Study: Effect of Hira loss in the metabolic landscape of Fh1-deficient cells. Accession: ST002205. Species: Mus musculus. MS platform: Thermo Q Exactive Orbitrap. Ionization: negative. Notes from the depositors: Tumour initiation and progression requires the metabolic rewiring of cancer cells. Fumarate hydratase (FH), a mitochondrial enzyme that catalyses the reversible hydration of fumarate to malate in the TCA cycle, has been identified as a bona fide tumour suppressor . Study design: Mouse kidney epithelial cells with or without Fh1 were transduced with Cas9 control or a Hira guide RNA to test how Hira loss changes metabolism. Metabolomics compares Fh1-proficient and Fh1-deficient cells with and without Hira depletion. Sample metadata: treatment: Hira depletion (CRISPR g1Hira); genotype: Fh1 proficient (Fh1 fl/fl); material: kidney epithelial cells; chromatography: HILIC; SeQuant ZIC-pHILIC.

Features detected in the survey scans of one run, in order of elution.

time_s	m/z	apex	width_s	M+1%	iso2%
198	258.080	1.4e5	12	-	-
200	221.013	1.3e6	5	-	-
200	264.743	1.4e5	16	-	-
200	222.765	1.3e5	45	-	-
201	279.069	1.7e5	7	-	-
202	87.009	6.4e5	31	-	-
202	266.741	3.7e5	54	-	-
203	115.021	3.6e5	14	-	-
203	379.979	2.4e5	32	-	-
203	317.080	2.1e5	29	-	-
204	252.885	1.7e5	35	-	-
204	348.954	1.4e5	8	-	-
204	217.053	1.4e5	13	-	-
204	141.075	1.3e5	10	-	-
204	265.076	1.0e5	6	-	-
204	133.032	1.0e5	12	-	-
204	261.114	1.0e5	20	-	-
204	173.082	9.9e4	21	-	-
204	361.968	9.8e4	10	-	-
205	147.045	1.1e6	5	-	-
205	235.073	2.7e5	9	-	-
205	244.064	2.4e5	12	-	-
205	89.047	1.6e5	13	-	-
205	89.003	1.4e5	12	-	-
205	211.009	1.3e5	14	-	-
205	125.900	1.3e5	14	-	-
205	127.998	1.2e5	14	-	-
205	180.067	9.8e4	10	-	-
206	288.987	9.4e5	9	-	-
206	270.976	9.1e5	10	-	-
206	265.149	6.7e5	16	-	-
206	89.027	5.4e5	13	-	-
206	164.064	4.5e5	7	-	-
206	303.001	3.4e5	45	-	-
206	129.033	3.3e5	46	-	-
206	269.980	2.8e5	9	-	-
206	287.990	2.6e5	8	-	-
206	222.792	2.4e5	31	-	-
206	254.104	2.3e5	22	-	-
206	366.964	2.2e5	9	-	-
206	263.095	1.9e5	7	-	-
206	322.042	1.8e5	12	-	-
206	132.868	1.4e5	12	-	-
206	289.986	1.4e5	9	-	-
206	93.009	1.4e5	6	-	-
206	141.003	1.4e5	15	-	-
206	292.141	1.4e5	7	-	-
206	176.844	1.3e5	14	-	-
206	259.130	1.3e5	10	-	-
206	148.041	1.3e5	137	-	-
206	270.099	1.2e5	27	-	-
206	189.088	9.6e4	8	-	-
206	479.222	9.5e4	10	-	-
208	222.045	7.6e5	12	-	-
208	184.062	6.5e5	65	-	-
208	91.029	4.2e5	15	-	-
208	269.104	3.8e5	16	-	-
208	311.114	2.9e5	16	-	-
208	238.128	2.9e5	18	-	-
208	192.998	2.9e5	13	-	-
208	240.088	2.8e5	21	-	-
208	303.998	2.5e5	46	-	-
208	115.921	1.8e5	12	-	-
208	194.119	1.7e5	21	-	-
208	358.078	1.5e5	5	-	-
208	208.935	1.5e5	9	-	-
208	127.997	1.4e5	21	-	-
208	353.116	1.2e5	10	-	-
208	344.151	1.0e5	14	-	-
208	252.136	9.8e4	16	-	-
208	239.130	9.7e4	8	-	-
209	217.083	1.2e6	12	-	-
209	221.013	1.1e6	5	-	-
209	233.084	1.1e6	8	12	-
209	87.045	1.1e6	25	-	-
209	187.073	9.1e5	37	6	-
209	136.992	6.9e5	25	-	-
209	375.160	4.7e5	8	-	-
209	315.097	4.5e5	12	24	-
209	351.133	3.5e5	9	-	-
209	282.099	2.7e5	28	-	-
209	80.917	2.7e5	65	-	-
209	322.989	2.1e5	13	-	-
209	343.064	1.9e5	14	-	-
209	311.169	1.5e5	9	-	-
209	204.064	1.5e5	6	-	-
209	330.131	1.4e5	10	-	-
209	244.119	1.3e5	16	-	-
209	419.012	1.3e5	10	-	-
209	299.114	1.3e5	6	28	-
209	366.168	1.2e5	9	-	-
209	418.188	1.1e5	17	-	-
209	245.067	1.1e5	15	-	-
209	351.145	1.0e5	8	-	-
209	180.841	9.9e4	7	-	-
209	329.151	9.6e4	6	-	-
210	306.059	1.1e6	10	13	-
210	189.058	6.5e5	8	-	-
210	408.142	6.5e5	8	24	-
210	203.068	4.0e5	18	-	-
210	386.183	3.0e5	15	-	-
210	165.069	2.9e5	9	-	-
210	232.088	2.7e5	7	-	-
210	296.114	2.4e5	13	-	-
210	461.161	2.1e5	13	-	-
210	279.039	1.8e5	8	-	-
210	192.067	1.8e5	8	-	-
210	125.900	1.7e5	13	-	-
210	173.093	1.7e5	9	-	-
210	300.146	1.6e5	7	-	-
210	259.083	1.6e5	12	-	-
210	317.018	1.5e5	13	-	-
210	325.157	1.5e5	20	-	-
210	314.141	1.4e5	10	-	-
210	242.104	1.3e5	20	-	-
210	260.060	1.3e5	7	-	-
210	325.185	1.2e5	21	-	-
210	337.059	1.0e5	8	-	-
210	231.088	1.0e5	27	-	-
211	201.088	5.7e5	9	-	-
211	215.057	5.5e5	51	-	-
211	243.063	4.4e5	9	-	-
211	147.049	3.4e5	22	-	-
211	103.040	2.2e5	21	-	-
211	324.987	2.0e5	10	-	-
211	164.083	1.7e5	12	-	-
211	173.057	1.5e5	13	-	-
211	188.061	1.4e5	8	-	-
211	294.180	1.3e5	16	-	-
211	234.992	1.3e5	12	-	-
211	276.040	1.2e5	8	-	-
211	317.140	1.1e5	14	-	-
211	298.141	1.0e5	16	-	-
211	266.152	1.0e5	13	-	-
211	194.083	9.6e4	12	-	-
212	239.040	5.7e5	10	-	-
212	103.999	5.3e5	7	-	-
212	224.791	2.1e5	32	-	-
212	230.115	1.8e5	13	-	-
212	229.083	1.7e5	12	-	-
212	263.024	1.6e5	8	-	-
212	307.167	1.5e5	15	-	-
212	383.078	1.5e5	8	-	-
212	210.077	1.4e5	9	-	-
212	302.036	1.4e5	8	-	-
212	238.044	1.3e5	9	-	-
212	196.098	1.1e5	24	-	-
212	203.057	1.0e5	16	-	-
212	367.119	1.0e5	12	-	-
212	201.041	9.4e4	31	-	-
213	257.078	6.8e5	39	-	-
213	342.087	3.7e5	10	-	-
213	204.088	2.7e5	12	-	-
213	308.074	1.9e5	8	-	-
213	368.083	1.7e5	8	-	-
213	510.247	1.6e5	15	-	-
213	279.126	1.5e5	7	-	-
213	170.102	1.3e5	17	-	-
213	275.093	1.2e5	16	-	-
213	218.087	9.4e4	10	-	-
214	374.121	3.3e5	8	-	-
214	220.793	1.9e5	30	-	-
214	264.109	1.7e5	13	-	-
214	223.040	1.7e5	10	-	-
214	164.036	1.5e5	23	-	-
214	140.010	1.5e5	8	-	-
214	390.116	1.3e5	9	-	-
216	87.045	1.1e6	12	-	-
216	78.919	2.0e5	30	-	-
216	161.063	1.6e5	7	-	-
216	117.037	1.4e5	9	-	-
216	245.078	1.3e5	9	-	-
216	178.072	1.3e5	13	-	-
216	107.934	9.5e4	19	-	-
217	91.040	9.1e5	14	-	-
220	176.818	1.1e5	45	-	-
221	80.965	5.4e5	20	-	-
221	320.011	1.3e5	13	-	-
223	93.035	1.1e6	24	-	-
223	268.947	2.4e5	9	-	-
223	169.850	1.9e5	36	-	-
223	125.900	1.7e5	7	-	-
223	250.037	9.4e4	15	-	-
224	135.031	2.5e5	10	-	-
224	156.989	2.1e5	10	-	-
224	317.079	1.8e5	31	-	-
224	149.097	1.3e5	139	-	-
224	167.054	1.1e5	42	-	-
225	237.092	9.9e4	17	-	-
225	223.029	9.9e4	12	-	-
226	146.966	8.1e5	3	-	-
226	226.084	1.2e5	15	-	-
227	119.035	2.7e5	21	-	-
227	445.203	1.5e5	15	-	-
227	193.072	1.3e5	12	-	-
228	138.020	8.2e5	10	-	-
228	222.765	2.5e5	25	-	-
228	137.025	1.2e5	10	-	-
228	356.172	9.7e4	14	-	-
230	268.740	3.4e5	54	-	-
